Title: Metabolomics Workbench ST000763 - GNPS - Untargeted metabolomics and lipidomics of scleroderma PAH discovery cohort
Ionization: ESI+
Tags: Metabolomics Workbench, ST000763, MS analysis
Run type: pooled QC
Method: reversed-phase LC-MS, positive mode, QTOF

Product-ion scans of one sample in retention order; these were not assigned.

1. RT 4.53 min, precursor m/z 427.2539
strong (>30%): 427.2512
medium (5-30%): 329.1487 247.0651 178.9998 164.9843
weak (<5%): 410.4067 344.1544 323.0327 278.9590 263.0579 261.0696 195.0052 180.9828 165.0802 100.1133 59.0619

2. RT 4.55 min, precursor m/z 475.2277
strong (>30%): 475.2288 419.1652 418.1626
medium (5-30%): 417.1585 363.1034 147.0216
weak (<5%): 362.1023

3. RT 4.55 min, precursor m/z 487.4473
strong (>30%): 487.4536 469.3747 59.0626
medium (5-30%): 469.3517 431.1229 427.2567 367.2678 349.2580 119.0804 97.0780 88.1155
weak (<5%): 469.3294 331.2436 321.1594 101.1130 89.1238

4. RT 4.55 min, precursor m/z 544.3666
strong (>30%): 526.3422 509.3490 100.1117
medium (5-30%): 484.2204 484.1319 83.0890

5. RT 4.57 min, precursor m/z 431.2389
strong (>30%): 431.2345
medium (5-30%): 215.0856 161.0977 159.0179 119.0506
weak (<5%): 413.3224 329.0289 294.8626 292.8737 225.0637 133.0669 100.1105 95.0522 91.0669 91.0552

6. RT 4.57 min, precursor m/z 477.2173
strong (>30%): 417.1602 361.0970 335.1780 279.1148
medium (5-30%): 477.2191 305.0331 271.2062 243.1745 223.0514 215.1422
weak (<5%): 213.1644

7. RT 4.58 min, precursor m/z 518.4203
strong (>30%): 518.4183 100.1131
medium (5-30%): 473.3174 417.2528 417.1598 361.1936
weak (<5%): 419.3121 305.1326 102.0934 83.0875

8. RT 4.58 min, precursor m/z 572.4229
strong (>30%): 572.4211
medium (5-30%): 473.3184 417.2609 417.1594 361.1957 335.1803 100.1126
weak (<5%): 473.2255 361.0933 305.1319 305.0328 279.1112 271.2063 223.0556 215.1401 83.0869

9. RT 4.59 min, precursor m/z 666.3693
strong (>30%): 666.3682 621.3093
medium (5-30%): 565.2469 509.1850

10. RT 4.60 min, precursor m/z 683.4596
strong (>30%): 623.3173
medium (5-30%): 622.3141 567.2567 566.2535 511.1894 510.1900

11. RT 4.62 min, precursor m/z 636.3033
strong (>30%): 621.3093 619.2878 219.1762
medium (5-30%): 622.3022 576.2032 565.2432 563.2467 534.9701 509.1858
weak (<5%): 622.3185 619.3364 184.0760

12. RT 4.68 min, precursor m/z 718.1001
strong (>30%): 621.3182 184.0732 98.0951 98.0597 97.0773
medium (5-30%): 643.3008 622.3218 621.2957 335.1764 98.0794 81.0721

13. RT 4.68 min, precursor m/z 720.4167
strong (>30%): 720.4127 621.3101
medium (5-30%): 100.1134
weak (<5%): 718.1088 565.2476 509.1871 83.0875

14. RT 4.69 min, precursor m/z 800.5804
strong (>30%): 800.5746 782.5653
medium (5-30%): 184.0736

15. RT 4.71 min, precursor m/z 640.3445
strong (>30%): 623.3154
medium (5-30%): 640.3421 622.3138 567.2545 566.2516 511.1919 510.1892 455.1292
weak (<5%): 454.1266

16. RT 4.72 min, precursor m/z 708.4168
strong (>30%): 621.3107 88.1132
medium (5-30%): 706.1433 565.2476 509.1850 88.0765

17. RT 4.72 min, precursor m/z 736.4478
strong (>30%): 116.1437
medium (5-30%): 719.5044 676.4236 623.3170 622.3111 621.3057 547.4731 184.0764 116.1081
weak (<5%): 637.4498

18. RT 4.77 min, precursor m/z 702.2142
strong (>30%): 702.2137 445.1203 371.0999 355.0689
medium (5-30%): 667.1740 644.3032 429.0908 341.0164 297.0824 281.0509 266.9990 223.0640 184.0739
weak (<5%): 685.2409 685.1996 643.2856 519.1534 519.1207 324.9903 315.0915 312.3277 185.0790 167.0583 147.0658

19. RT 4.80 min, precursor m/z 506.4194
strong (>30%): 506.4198 88.1133 88.0769
weak (<5%): 100.1122

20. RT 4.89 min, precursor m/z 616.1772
strong (>30%): 616.1780
medium (5-30%): 557.1689
weak (<5%): 517.3826 453.3681 452.3616

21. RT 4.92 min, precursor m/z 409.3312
strong (>30%): 409.3256 392.2868 150.0247 149.0231
medium (5-30%): 391.2792 379.2556 321.2418 310.1777 308.1501 280.1616 279.2051 229.1562 191.1091 177.0885 168.0369 167.0349 165.0899 163.0764 151.0760 100.1154 71.0876 57.0720
weak (<5%): 391.3224 225.1559 205.1299

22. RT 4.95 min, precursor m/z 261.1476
strong (>30%): 98.9762
medium (5-30%): 219.1271 201.0679 201.0541 201.0265 200.0597 160.0011 159.0355 158.9970 141.0072 140.0111 140.0018 99.9806
weak (<5%): 201.0204

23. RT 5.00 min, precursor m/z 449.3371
strong (>30%): 449.3400 59.0628
medium (5-30%): 350.3386

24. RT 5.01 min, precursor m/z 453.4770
strong (>30%): 453.4711 354.3692 100.1137 88.1121
medium (5-30%): 436.3612 393.3053 393.2923 366.3759 366.2583 354.2041 333.1409 251.1208 187.0390 88.0737 59.0618
weak (<5%): 129.1360

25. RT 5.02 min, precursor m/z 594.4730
strong (>30%): 594.4745
medium (5-30%): 495.3657 487.0651 100.1125
weak (<5%): 577.5018 483.0862 443.3054 415.3382 389.3523 379.3495 88.1221 83.0880

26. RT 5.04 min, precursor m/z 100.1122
strong (>30%): 100.1143 83.0879 55.0580

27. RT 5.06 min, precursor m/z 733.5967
strong (>30%): 675.5425
medium (5-30%): 733.5950 184.0735

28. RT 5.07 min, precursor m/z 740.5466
strong (>30%): 722.5125 698.5417 698.5189 697.5290 638.4550
medium (5-30%): 723.5350 682.5422 680.5499 653.4304 639.4570 618.4040 617.4070 617.3550 616.4012 599.5115 556.4873 519.3684 514.4625 385.2871 364.2688 361.2752 359.2498 184.0727 88.1145
weak (<5%): 667.3526 653.4719 621.4877 501.3675 364.2796

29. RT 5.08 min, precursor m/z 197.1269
strong (>30%): 197.1260 155.0821 113.0360
medium (5-30%): 155.1141 154.1115 152.9328 141.0946 114.0907 113.9513 113.0760 71.9410
weak (<5%): 114.9535 113.0645 109.0745

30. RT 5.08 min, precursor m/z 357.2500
strong (>30%): 357.2497 162.9465
medium (5-30%): 348.2381 340.1963 236.2333 184.0769
weak (<5%): 340.3569 296.9604 294.2135 264.2646 222.0212 166.0653 136.9308 135.9205 118.9204 104.1085 100.1122 88.1111 86.0979

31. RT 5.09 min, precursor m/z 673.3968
strong (>30%): 656.4183 574.3920 184.0703
medium (5-30%): 615.1898

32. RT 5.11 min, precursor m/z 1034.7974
strong (>30%): 1034.7915 697.5264
medium (5-30%): 638.4540 514.4602

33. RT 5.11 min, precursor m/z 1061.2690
strong (>30%): 1061.2642 697.5231
medium (5-30%): 698.5200 638.4490
weak (<5%): 750.4717 639.4677

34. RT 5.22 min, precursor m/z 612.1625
strong (>30%): 612.1589 355.0703 297.0827 281.0490
medium (5-30%): 595.1345 487.0582 371.1053 299.0595 223.0625 207.0319
weak (<5%): 373.0829 266.9918

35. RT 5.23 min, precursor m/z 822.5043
strong (>30%): 822.5018
medium (5-30%): 804.5541 724.5364 184.0726
weak (<5%): 791.5275 763.4976 762.4684 740.5212 739.4960 665.4714 604.3401 526.2551 525.2670 496.3478 219.1784

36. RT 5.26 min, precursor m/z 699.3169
strong (>30%): 697.5206 682.4178 681.5738 675.5445 654.4493 640.4742 639.1489 184.0751
medium (5-30%): 639.4542 639.1348 601.5182 540.4932 514.4525 119.0870

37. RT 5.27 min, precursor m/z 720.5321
strong (>30%): 621.3470
medium (5-30%): 720.5302

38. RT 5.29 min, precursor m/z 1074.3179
strong (>30%): 1074.3162 724.5447 723.5421
medium (5-30%): 665.4715 664.4658 540.4751

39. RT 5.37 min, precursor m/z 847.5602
strong (>30%): 847.5632
medium (5-30%): 830.5319 787.5134 770.5148 552.3445 219.1744
weak (<5%): 817.5048 816.4921 789.6093 789.5403 788.5518 788.5142 785.5101 776.5258 774.4730 760.5863 749.5650 748.5485 723.5473 718.4059 686.3923 686.3623 664.5598 664.5137 630.3129 612.3686 606.2814 580.3446 574.2556 486.2299 468.2085 334.1780 205.1607 184.0743 163.1128

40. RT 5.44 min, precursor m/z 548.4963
strong (>30%): 548.4990 101.1169 100.1133
medium (5-30%): 531.2810 513.4862 513.4079 449.3900 429.3742 397.2050 325.2854 184.0703 119.0841 102.1285
weak (<5%): 531.2584 513.3983 465.2539 149.0595
